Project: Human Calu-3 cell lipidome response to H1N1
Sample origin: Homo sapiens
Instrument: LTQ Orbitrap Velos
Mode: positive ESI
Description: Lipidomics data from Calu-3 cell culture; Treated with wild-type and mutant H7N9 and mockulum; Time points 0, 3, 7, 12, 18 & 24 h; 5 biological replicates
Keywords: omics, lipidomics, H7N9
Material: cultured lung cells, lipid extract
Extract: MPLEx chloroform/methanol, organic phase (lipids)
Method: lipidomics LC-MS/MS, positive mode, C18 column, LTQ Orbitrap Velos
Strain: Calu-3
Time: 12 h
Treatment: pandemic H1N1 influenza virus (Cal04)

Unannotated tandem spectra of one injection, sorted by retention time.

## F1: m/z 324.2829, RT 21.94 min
192.2095/0.14 205.1624/0.05 210.9249/0.09 212.0480/0.13 224.1478/0.05 233.1048/0.05 246.1031/0.29 250.2117/0.09 252.1769/0.09 260.2557/0.07 261.1938/0.12 264.1378/0.23 265.0295/0.05 267.2109/0.05 268.1419/0.19 274.2463/0.05 278.3223/0.12 282.1381/0.14 288.2707/0.19 289.2625/0.14 306.2579/1.00 307.2263/0.38

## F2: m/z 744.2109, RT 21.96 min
184.0321/0.42 504.4188/0.10 567.2478/0.05 584.6307/0.06 602.8962/0.08 603.5700/0.27 641.1779/0.06 646.7542/0.06 655.3602/0.06 656.7771/0.05 659.1829/0.32 683.4420/0.06 684.5696/0.10 685.4642/0.11 686.4406/0.09 699.5616/0.19 700.3024/0.06 701.5161/0.07 717.1947/1.00 725.4160/0.12 726.3862/0.24 727.4066/0.15

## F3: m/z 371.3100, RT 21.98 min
111.0806/0.02 129.0231/0.14 147.0076/0.12 195.0602/0.03 241.2136/0.18 259.1332/0.60 295.0116/0.03 311.0717/0.02 328.9987/0.16 353.1555/0.10 354.3832/0.06 355.0687/1.00

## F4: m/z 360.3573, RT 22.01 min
91.0247/0.03 119.0258/0.59 136.0371/0.07 240.1830/1.00 242.2884/0.20 300.0396/0.02 342.2455/0.11 343.2501/0.06

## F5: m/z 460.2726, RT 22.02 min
145.9959/0.03 176.9901/0.10 195.0001/0.03 399.2225/0.04 417.2323/1.00 460.2746/0.12

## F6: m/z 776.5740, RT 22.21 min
184.0867/0.15 510.5168/0.10 516.3925/0.11 522.3607/0.08 535.5905/0.07 558.2278/0.11 560.3937/0.12 565.6428/0.07 591.6257/1.00 635.7166/0.24 648.2338/0.08 691.5288/0.14 694.0474/0.08 700.6272/0.09 702.7153/0.10 714.1821/0.07 716.4614/0.17 717.4628/0.12 732.5244/0.07 744.6030/0.11 758.5435/0.45 759.5131/0.12

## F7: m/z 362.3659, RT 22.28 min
119.0843/0.21 120.0876/0.21 121.0908/0.05 240.2653/0.02 241.2691/0.07 242.2723/0.04 243.2847/0.01 244.2879/0.01 362.3650/1.00

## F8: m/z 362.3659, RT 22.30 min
119.1206/0.53 120.0333/0.65 121.0806/0.17 229.0819/0.03 242.2922/1.00 243.3005/0.25 244.3041/0.25 250.1346/0.03 285.1187/0.02 288.2553/0.03 302.2032/0.03 318.2154/0.03 324.6904/0.03 330.2851/0.05 344.2535/0.24 345.2233/0.14 353.1977/0.05

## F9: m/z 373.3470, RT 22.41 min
283.2602/0.20 284.2635/0.80 373.3467/1.00

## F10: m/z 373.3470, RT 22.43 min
283.2269/0.27 284.2413/1.00 355.1859/0.03 357.0532/0.78

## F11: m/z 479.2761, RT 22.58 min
180.9234/0.17 195.0521/0.08 240.0565/0.15 273.1447/0.17 285.2093/0.07 391.0647/0.08 395.0048/0.07 405.2358/0.11 408.8540/0.07 416.9818/0.07 418.5097/0.06 419.1332/0.26 421.1986/0.14 423.1082/0.21 433.2343/0.07 435.2922/0.09 436.4417/0.10 437.4513/0.06 447.2424/0.06 450.1526/0.08 461.2452/1.00 462.5270/0.09

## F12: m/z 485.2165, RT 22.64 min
215.0459/0.03 241.1725/0.11 271.1564/0.09 279.0211/0.03 335.1667/0.11 373.1228/0.06 429.1630/1.00 467.3284/0.02 476.3414/0.02

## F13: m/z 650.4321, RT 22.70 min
183.9762/1.00 496.3603/0.03 530.2831/0.11 565.2657/0.02 588.7009/0.03 592.3669/0.02 632.4435/0.04 633.3938/0.06 650.4370/0.25

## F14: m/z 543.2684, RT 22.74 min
184.0194/0.09 210.2112/0.10 268.9891/0.07 283.1743/0.35 284.1433/0.17 285.9159/0.07 297.1228/0.08 298.0788/0.08 330.2387/0.08 367.2737/0.28 368.2556/0.27 469.2231/0.07 483.2950/0.07 485.4026/0.12 487.2754/0.13 496.3109/0.09 499.0688/0.07 508.3730/0.09 524.2996/0.07 525.4255/0.90 526.2663/1.00 527.0000/0.18

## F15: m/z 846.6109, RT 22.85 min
283.2367/0.28 469.3459/0.03 564.3229/0.11 565.3417/0.03 628.1218/0.04 639.6454/0.05 661.6597/1.00 679.6071/0.04 684.2012/0.03 687.7393/0.04 697.5640/0.04 723.0717/0.02 724.0061/0.04 741.6543/0.03 748.9357/0.03 759.4465/0.14 762.0105/0.04 785.8051/0.02 787.5848/0.05 817.2290/0.03 828.4087/0.10 829.6936/0.63

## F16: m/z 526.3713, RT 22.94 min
104.1060/0.03 133.0845/0.03 184.0712/1.00 185.0747/0.38 186.0754/0.25 199.1305/0.05 283.2600/0.05 483.1875/0.02

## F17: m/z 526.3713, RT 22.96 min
184.0178/0.75 185.0118/0.31 186.0196/0.23 199.1780/0.04 283.3403/0.09 327.1960/0.10 341.3698/0.17 421.2896/0.06 465.2086/0.03 483.1413/0.09 508.3139/1.00 509.3757/0.38 517.7105/0.04 518.3422/0.05

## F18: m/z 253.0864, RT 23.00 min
111.0577/0.03 121.1022/0.03 125.0771/0.03 141.1565/0.03 147.0841/0.04 153.0964/0.03 155.0862/0.05 168.0032/0.03 169.0238/0.07 175.0083/0.07 177.1060/0.10 192.9950/0.33 193.9889/0.05 195.0206/0.86 196.1024/0.04 207.2361/0.13 208.2374/0.03 211.0958/0.51 217.2374/0.17 221.2182/0.03 225.2668/0.06 235.1436/1.00

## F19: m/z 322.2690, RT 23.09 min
109.1053/0.02 140.1136/0.02 164.9490/0.04 211.0750/0.03 218.9635/0.04 222.0398/0.02 236.8988/0.05 247.2776/0.11 261.8235/0.05 264.1339/0.03 266.0483/0.09 276.2084/0.06 277.1695/0.04 279.1822/0.02 286.3181/0.03 287.2661/0.06 292.7134/0.02 304.1526/0.20 305.2175/0.14 305.9684/0.02 313.0668/0.02 322.2659/1.00

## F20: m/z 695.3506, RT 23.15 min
510.4229/0.02 563.7576/0.02 607.4625/0.02 610.3832/1.00 613.3444/0.03 624.0934/0.02 634.7900/0.03 635.5598/0.02 642.6302/0.03 651.5145/0.03 666.3734/0.02 668.4980/0.03 676.4705/0.04 677.3745/0.07 678.7301/0.03

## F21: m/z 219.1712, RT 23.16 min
80.0729/0.06 95.0688/0.27 130.0992/0.05 135.0574/0.34 141.0471/0.16 145.1195/1.00 149.0443/0.16 159.0957/0.43 163.0692/0.42 201.0917/0.40 202.9481/0.17 210.9618/0.10

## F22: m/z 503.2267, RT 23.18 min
91.0627/0.09 121.8852/0.07 131.0136/0.06 175.9991/0.15 243.1920/0.08 266.8690/0.05 281.1437/0.08 371.2800/0.08 377.1376/1.00 380.2308/0.05 394.9904/0.09 396.8558/0.18 429.3290/0.14 433.2690/0.68 446.4660/0.09 447.1443/0.18 461.0486/0.15 467.3810/0.18 472.4262/0.18 484.0175/0.08 485.3913/0.24 495.7997/0.08

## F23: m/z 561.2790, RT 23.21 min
174.1672/1.00 280.8479/0.38 296.2967/0.46 308.2481/0.53 311.2789/0.57 313.3786/0.89 362.2617/0.17 378.7088/0.73 382.3525/0.73 387.3595/0.58 395.6922/0.37 415.2655/0.38 429.4219/0.27 434.4806/0.90 519.7925/0.34 525.3994/0.54 543.4103/0.96 556.1815/0.70

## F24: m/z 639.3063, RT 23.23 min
337.0199/0.06 338.0233/0.05 339.0254/0.04 393.0825/0.07 394.0857/0.12 395.0871/0.11 470.1164/0.04 471.1178/0.05 525.1738/0.03 526.1768/0.20 527.1799/0.39 582.2394/0.21 583.2419/1.00 639.3037/0.10

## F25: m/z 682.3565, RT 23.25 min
393.0819/0.05 525.1728/0.21 581.2360/1.00 637.2980/0.40

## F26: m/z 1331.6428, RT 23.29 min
305.2089/0.55 392.4343/0.38 452.4409/0.27 528.8228/0.31 547.3969/0.36 676.9291/0.41 726.4381/0.32 732.6440/0.31 760.4755/0.58 782.3488/0.34 786.0437/0.32 801.0358/0.41 837.3551/0.27 891.2284/0.26 1034.1824/0.26 1050.5441/1.00 1161.6355/0.25 1237.5769/0.52 1238.8656/0.56 1268.7421/0.32 1274.5709/0.55 1286.3002/0.49

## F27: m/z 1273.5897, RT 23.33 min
469.0823/0.03 525.2687/0.15 581.2615/0.36 637.3207/1.00

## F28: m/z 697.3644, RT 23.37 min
90.9415/0.02 94.9640/0.02 124.1330/0.02 173.0312/0.03 257.9442/0.02 305.8506/0.02 318.2888/0.03 393.0809/0.08 438.2270/0.02 444.0815/0.03 470.2087/0.02 502.8962/0.02 525.1715/0.26 526.1605/0.06 581.2360/1.00 607.4620/0.02 637.2986/0.30 659.2778/0.06 687.5547/0.02

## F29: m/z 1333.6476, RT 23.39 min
567.2963/0.23 660.4442/0.34 696.2303/0.32 697.4431/0.92 835.5734/0.35 988.9662/0.36 993.2565/0.38 1044.2064/0.23 1118.3463/0.18 1146.4197/0.33 1231.1322/0.32 1256.0356/0.19 1256.6686/0.20 1261.8597/0.46 1277.9508/0.30 1290.1169/0.23 1296.9849/0.19 1300.2928/0.28 1311.5962/0.18 1316.2174/1.00 1325.2601/0.27 1326.1345/0.22

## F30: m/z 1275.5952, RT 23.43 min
470.1713/0.03 525.1566/0.09 526.2617/0.07 527.3140/0.02 581.2394/0.25 582.2688/0.33 583.3224/0.17 584.2899/0.02 637.3087/0.78 638.3101/1.00 639.3824/0.53 929.3999/0.03 1093.2275/0.07 1232.8756/0.02 1257.1047/0.02

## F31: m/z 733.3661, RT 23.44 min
158.9767/0.06 183.9703/0.12 239.2129/0.15 293.1178/0.20 293.7961/0.08 321.2715/0.09 351.1472/0.11 401.0078/0.11 407.2960/0.20 447.2159/0.13 506.3644/0.39 526.2795/0.14 546.4216/0.14 549.2220/0.24 555.3963/0.10 561.5708/0.33 634.8984/0.11 639.1505/0.09 647.5681/0.36 686.5786/0.17 715.3833/1.00 716.3987/0.75

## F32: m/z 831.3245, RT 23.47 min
284.3362/0.37 308.9062/0.50 314.0448/0.29 328.8221/0.18 375.1650/0.38 552.4941/0.19 621.8643/0.47 625.0872/0.55 654.3187/0.72 658.4236/0.18 659.4121/0.40 661.4517/0.47 699.1797/0.22 718.3507/0.20 724.7689/0.18 735.3838/1.00 775.9523/0.40 787.3743/0.22 811.8140/0.40 814.3774/0.27 815.4391/0.20 824.5424/0.88

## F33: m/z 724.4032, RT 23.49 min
210.1620/0.22 277.0776/0.17 308.7139/0.18 361.3105/0.62 404.2616/0.24 472.9972/1.00 481.7003/0.46 495.1147/0.26 520.6827/0.51 583.8254/0.72 587.7815/0.23 596.2780/0.19 606.4616/0.18 626.2496/0.40 663.6127/0.40 666.6309/0.33 679.8339/0.52 680.6279/0.81 681.5005/0.45 706.5502/0.55 707.5912/0.65 708.4630/0.29

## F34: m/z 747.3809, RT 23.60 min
184.0414/1.00 463.0782/0.05 465.1141/0.05 487.7869/0.08 561.4741/0.05 606.6066/0.13 632.5995/0.05 649.6747/0.13 659.3457/0.13 662.3392/0.24 673.0619/0.05 692.2294/0.05 703.0170/0.07 704.1761/0.05 717.3884/0.22 718.3835/0.05 720.4318/0.10 727.8749/0.11 728.6428/0.09 729.5164/0.05 730.3984/0.09 739.3613/0.06

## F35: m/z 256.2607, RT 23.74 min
68.9735/0.19 110.0445/0.07 111.0312/0.10 128.9685/0.18 130.1110/0.12 135.0566/0.10 151.0401/0.07 162.0720/0.12 182.0369/0.06 220.2212/0.24 221.2075/0.30 228.1846/0.12 238.2342/1.00 239.1623/0.28 243.7293/0.03

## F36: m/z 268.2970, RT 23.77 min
83.1030/0.09 136.1544/0.10 141.0779/0.03 151.0279/0.03 156.1558/0.07 164.8941/0.08 170.0472/0.07 192.9123/0.12 194.1105/0.04 196.0720/0.07 208.2044/0.06 210.1581/0.17 212.1125/0.06 215.0504/0.10 223.0771/0.12 240.2844/0.07 250.2693/0.50 251.1474/1.00

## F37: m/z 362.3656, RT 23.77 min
91.0534/0.07 92.0568/0.04 268.2971/0.04 269.3004/0.13 270.3039/0.06 362.3654/1.00

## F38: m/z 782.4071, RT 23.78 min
104.1070/0.04 146.9799/0.44 184.0710/1.00 207.9934/0.04 215.2334/0.03 232.0918/0.03 241.9218/0.04 306.0118/0.04 319.0916/0.04 327.2444/0.04 341.2943/0.03 496.6004/0.03 525.1509/0.05 527.1606/0.04 577.5127/0.23 599.4922/0.29 723.4808/0.07

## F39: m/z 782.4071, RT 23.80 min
184.0541/0.04 352.0203/0.03 375.0265/0.03 407.2144/0.03 472.4859/0.07 474.3732/0.04 480.1545/0.04 509.3859/0.03 538.4622/0.08 599.6183/0.13 659.5509/0.06 660.3977/0.07 686.5884/0.04 693.4890/0.03 695.3737/0.03 719.3822/0.04 722.4180/0.07 723.5304/1.00 724.5026/0.09 738.3347/0.12 753.2339/0.03 764.6964/0.09

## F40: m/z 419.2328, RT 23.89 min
117.0427/0.24 181.0831/0.03 193.0914/0.16 219.0921/0.06 221.0814/0.43 275.0841/0.02 297.1448/1.00 323.2778/0.02 401.2823/0.04

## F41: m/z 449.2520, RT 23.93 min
243.0109/0.31 277.1824/0.07 285.2216/0.06 291.2721/0.04 293.3665/0.04 299.1173/0.06 361.7373/0.06 367.0151/0.03 377.3033/0.03 389.1998/0.14 391.3517/0.11 393.1608/1.00 403.4380/0.06 405.0697/0.08 408.1671/0.04 413.3405/0.19 414.2948/0.04 418.6786/0.04 419.5159/0.05 431.3609/0.68 431.9626/0.09 432.6530/0.03

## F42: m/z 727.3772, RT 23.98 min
390.2852/0.02 598.9047/0.03 608.3111/0.03 624.2167/0.03 628.6973/0.08 629.5029/0.05 636.6818/0.03 642.4069/0.02 667.3342/0.12 668.4224/0.11 669.4279/1.00 683.5269/0.03 700.2126/0.04 709.3855/0.05 710.5391/0.04

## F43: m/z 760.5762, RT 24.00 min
183.9928/1.00 280.9559/0.05 341.1639/0.02 431.1524/0.03 496.4298/0.02 503.1836/0.03 504.2076/0.04 505.1865/0.07 547.2133/0.05 575.6628/0.06 606.8442/0.04 619.7802/0.02 675.2534/0.10 676.1987/0.03 677.3300/0.05 702.4523/0.03 742.4792/0.12 743.6272/0.14

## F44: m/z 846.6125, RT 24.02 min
437.0922/0.03 464.4236/0.04 465.2906/0.04 529.1823/0.05 564.2756/0.16 608.4897/0.06 623.4242/0.05 659.3705/0.06 661.7661/1.00 701.6814/0.03 722.5076/0.04 759.6193/0.21 761.0161/0.08 764.6927/0.04 787.6791/0.05 788.4250/0.03 798.3834/0.04 811.8317/0.06 817.6890/0.03 828.7104/0.19 829.5529/0.05 837.0289/0.05

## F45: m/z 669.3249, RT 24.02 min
147.1154/0.05 175.0133/0.05 181.0239/0.78 189.0288/0.17 227.0441/0.14 231.0754/0.02 239.0441/0.03 241.0594/0.06 245.0909/0.16 257.0545/0.04 283.1062/0.23 295.1067/0.03 297.1207/0.03 313.1163/0.63 353.1824/0.03 369.1785/1.00 383.1942/0.03 501.1382/0.06 557.1990/0.33 613.2615/0.19 669.3210/0.03

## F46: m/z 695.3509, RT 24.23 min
184.0292/0.11 185.1223/0.10 295.0016/0.09 350.1905/0.11 408.9749/0.12 520.3516/0.11 533.3583/0.12 567.6938/0.10 579.6018/0.09 610.3947/0.41 621.2627/0.19 633.4676/0.09 635.3063/1.00 636.2958/0.15 637.6758/0.21 641.4958/0.12 651.2205/0.17 663.5237/0.09 676.6670/0.10 677.4185/0.50 678.5887/0.20 686.3907/0.11

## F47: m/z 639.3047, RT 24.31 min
337.0194/0.03 338.0223/0.03 339.0248/0.02 393.0822/0.05 394.0855/0.08 395.0868/0.08 470.1164/0.02 471.1176/0.03 525.1737/0.02 526.1766/0.15 527.1797/0.31 582.2388/0.21 583.2415/1.00 639.3030/0.14

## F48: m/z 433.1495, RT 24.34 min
98.9832/1.00 208.9506/0.21 210.9476/0.28 212.9441/0.03 244.9945/0.04 320.9160/0.05 322.9124/0.03 377.0890/0.05 433.1490/0.21

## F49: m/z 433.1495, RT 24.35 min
208.9413/0.08 210.8628/0.08 318.9763/0.13 320.9541/1.00 322.9117/0.69 373.2055/0.03 377.0580/0.99 415.3293/0.06

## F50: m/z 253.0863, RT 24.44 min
122.9382/0.06 127.0561/0.04 137.0233/0.04 139.1128/0.02 147.1827/0.02 155.0420/0.04 168.9920/0.09 175.0323/0.07 177.1007/0.10 179.1750/0.03 192.9919/0.60 195.0018/0.95 197.1159/0.04 207.0753/0.19 209.1107/0.05 211.0550/0.77 217.1484/0.26 235.1069/1.00 236.0814/0.09

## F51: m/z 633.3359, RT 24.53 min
239.0768/0.19 265.2737/0.18 295.0903/0.17 414.3332/0.15 433.1372/0.31 473.3600/0.15 483.2147/0.15 487.2743/0.12 504.9728/0.19 517.7993/0.12 548.2842/0.34 558.8690/0.18 559.5698/0.20 573.5130/0.72 575.4398/0.28 580.4803/0.13 589.0692/0.31 595.5072/0.17 601.2993/0.26 615.5196/1.00 616.5671/0.35 624.0955/0.19

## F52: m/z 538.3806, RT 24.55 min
183.9917/1.00 272.0247/0.05 282.0724/0.02 282.9771/0.04 453.2353/0.02 478.1783/0.02 505.1453/0.09 520.5969/0.12 521.2795/0.30 522.2507/0.03

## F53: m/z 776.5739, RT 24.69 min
183.9678/0.43 265.2138/0.07 496.2743/0.12 508.5932/0.06 510.6099/0.10 512.5402/0.07 517.1989/0.08 520.1802/0.14 521.1501/0.10 527.4541/0.06 591.5795/1.00 613.2731/0.08 672.3757/0.07 674.7880/0.07 714.8035/0.07 715.6440/0.11 745.7162/0.12 749.3502/0.20 758.5645/0.40 759.5940/0.22 760.4027/0.07 768.7345/0.11

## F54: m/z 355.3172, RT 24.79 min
103.0708/0.06 109.0351/0.96 127.0111/0.47 129.0841/0.04 163.0913/0.06 165.1854/0.04 175.2126/0.04 176.1370/0.05 211.0880/0.05 243.2402/0.04 255.1397/0.08 267.1167/0.07 273.2435/0.03 295.1704/1.00 296.2157/0.16 299.1930/0.08 311.2065/0.04 314.2311/0.08 319.2946/0.04 320.3505/0.06 337.3040/0.86 338.2227/0.24

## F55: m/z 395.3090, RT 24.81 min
265.0917/0.03 307.1191/0.02 318.9654/0.03 335.2816/0.09 337.4036/0.04 339.1978/0.06 345.3034/0.02 349.2863/0.04 350.7856/0.03 352.1426/0.02 354.1561/1.00 360.1447/0.02 368.1950/0.05 377.2555/0.50 378.2298/0.08

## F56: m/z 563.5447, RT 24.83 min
265.2694/0.06 282.2244/1.00 285.1202/0.03 346.2801/0.03 363.1088/0.05 421.3256/0.04 443.2834/0.05 449.1431/0.03 466.3536/0.04 475.1363/0.04 477.4584/0.05 503.4693/0.09 504.3041/0.07 505.2775/0.13 507.1445/0.04 528.4023/0.06 533.2329/0.05 545.3701/0.45 546.4290/0.25 547.3649/0.42 554.2303/0.11 555.0659/0.08

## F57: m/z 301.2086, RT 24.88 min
149.1786/0.02 167.2184/0.07 173.1764/0.04 177.0394/0.03 191.1118/0.08 193.0551/0.03 198.9070/0.04 203.2541/0.03 211.0833/0.05 213.0427/0.06 223.0198/0.03 240.2920/0.24 241.1255/0.08 241.7610/0.10 243.2269/0.05 255.1190/0.12 259.1385/0.14 261.2024/0.03 271.2778/0.06 271.9530/0.04 283.2379/1.00 284.3211/0.06

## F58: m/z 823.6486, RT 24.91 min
512.4835/0.36 524.4626/0.20 545.2394/0.21 564.6017/0.30 567.4701/0.61 575.6243/0.25 638.7316/0.21 640.5503/0.24 675.5299/0.32 696.0120/0.28 733.5021/0.25 736.2855/0.29 736.9291/0.26 738.8217/0.41 741.4814/1.00 761.2013/0.60 763.5850/0.30 764.5688/0.63 805.4016/0.92 806.2023/0.45 814.4688/0.42 816.8048/0.39

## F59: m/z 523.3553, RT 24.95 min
211.0168/0.06 267.0302/0.11 313.2600/0.04 385.3462/0.03 391.0739/0.06 435.4659/0.03 438.0687/0.02 443.3023/0.03 450.2023/0.02 463.1975/1.00 464.1951/0.13 465.1832/0.09 479.4019/0.02 482.1781/0.02 487.3883/0.05 491.4988/0.02 493.2581/0.02 505.2348/0.62 506.2668/0.17 506.9863/0.04 514.6010/0.07

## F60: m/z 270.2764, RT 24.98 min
123.0259/0.06 128.1137/0.05 155.1000/0.05 158.1681/0.19 173.9654/0.07 188.1473/0.06 196.0956/0.16 205.0554/0.05 206.9228/0.17 210.0590/0.10 211.1809/0.07 212.1682/0.05 224.1292/0.08 225.1856/0.20 226.2346/0.05 228.0579/0.09 228.8470/0.06 234.1952/0.22 234.9063/0.05 238.0395/0.08 252.1684/1.00 253.1669/0.92

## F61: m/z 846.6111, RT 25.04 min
183.9915/0.03 425.2704/0.03 490.9414/0.04 562.4332/0.04 564.3363/0.10 596.3342/0.03 605.6465/0.06 639.8347/0.04 661.6590/1.00 662.7717/0.03 704.9351/0.04 726.4612/0.05 748.3970/0.03 759.6157/0.12 786.6765/0.04 787.6177/0.07 799.9927/0.03 803.1503/0.03 805.2494/0.04 810.4724/0.08 828.4774/0.10 829.5095/0.04

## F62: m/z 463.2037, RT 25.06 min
204.1527/0.07 271.1807/0.06 311.2146/0.07 323.3369/0.06 347.2563/0.07 357.0744/0.09 359.3140/0.07 360.4246/0.10 373.2055/0.08 375.4217/0.12 403.2965/0.18 407.2129/0.09 427.2389/0.18 428.4890/0.11 435.1001/0.19 444.3417/0.29 445.3411/1.00 446.1562/0.48 454.4516/0.07 459.1506/0.14 460.2865/0.21 461.2088/0.70

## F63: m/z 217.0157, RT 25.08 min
111.0031/0.03 129.0490/0.05 135.1067/0.04 155.0958/0.19 157.0999/1.00 158.1039/0.17 161.1064/0.06 171.0988/0.04 173.1400/0.36 175.9701/0.19 188.9267/0.04 199.1277/0.63 200.1537/0.04
